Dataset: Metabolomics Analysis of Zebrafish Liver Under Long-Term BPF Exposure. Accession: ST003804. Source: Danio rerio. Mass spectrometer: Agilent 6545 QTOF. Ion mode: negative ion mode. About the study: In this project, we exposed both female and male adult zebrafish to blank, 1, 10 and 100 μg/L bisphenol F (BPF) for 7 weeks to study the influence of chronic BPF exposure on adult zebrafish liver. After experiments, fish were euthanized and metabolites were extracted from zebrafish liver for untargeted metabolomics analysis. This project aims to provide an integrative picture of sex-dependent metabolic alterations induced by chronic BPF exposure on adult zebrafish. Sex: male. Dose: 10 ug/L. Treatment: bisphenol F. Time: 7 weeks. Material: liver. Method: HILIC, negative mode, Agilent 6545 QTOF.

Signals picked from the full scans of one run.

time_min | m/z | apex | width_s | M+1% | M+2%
0.22 | 183.0 | 2.6e2 | 17 | - | -
0.47 | 129.0 | 2.6e2 | 8 | - | -
0.65 | 150.0 | 2.7e2 | 17 | - | -
0.74 | 85.0 | 2.7e2 | 9 | - | -
1.03 | 681.3 | 2.7e2 | 5 | - | -
1.08 | 768.4 | 2.7e2 | 13 | - | -
1.18 | 801.6 | 2.8e2 | 4 | - | -
1.20 | 136.0 | 2.7e2 | 5 | - | -
1.61 | 284.3 | 2.6e2 | 6 | - | -
1.68 | 105.9 | 2.4e2 | 6 | - | -
1.71 | 257.9 | 2.7e2 | 9 | - | -
1.73 | 117.0 | 2.8e2 | 6 | - | -
1.76 | 139.0 | 2.8e2 | 9 | - | -
1.96 | 560.9 | 2.8e2 | 12 | - | -
2.01 | 105.9 | 2.5e2 | 11 | - | -
2.11 | 256.2 | 2.8e2 | 11 | - | -
2.19 | 210.0 | 2.8e2 | 5 | - | -
2.43 | 258.0 | 2.7e2 | 7 | - | -
2.89 | 339.2 | 2.9e2 | 11 | - | -
3.09 | 129.1 | 2.8e2 | 24 | - | -
3.09 | 232.9 | 2.6e2 | 15 | - | -
3.26 | 343.1 | 2.9e2 | 6 | - | -
3.44 | 256.2 | 2.7e2 | 22 | - | -
3.47 | 85.0 | 2.8e2 | 15 | - | -
3.60 | 167.1 | 2.5e2 | 12 | - | -
3.95 | 183.0 | 2.8e2 | 12 | - | -
4.03 | 118.1 | 2.6e2 | 10 | - | -
4.10 | 123.9 | 2.8e2 | 9 | - | -
4.12 | 89.0 | 2.7e2 | 12 | - | -
4.13 | 87.0 | 2.8e2 | 10 | - | -
4.30 | 105.9 | 2.7e2 | 9 | - | -
4.30 | 297.2 | 2.7e2 | 12 | - | -
4.57 | 157.1 | 2.9e2 | 17 | - | -
4.71 | 343.1 | 2.8e2 | 5 | - | -
4.76 | 229.1 | 2.9e2 | 8 | - | -
4.90 | 133.0 | 2.8e2 | 6 | - | -
5.33 | 195.9 | 2.8e2 | 7 | - | -
5.36 | 229.1 | 2.7e2 | 10 | - | -
5.51 | 81.0 | 2.8e2 | 7 | - | -
5.53 | 129.0 | 2.8e2 | 15 | - | -
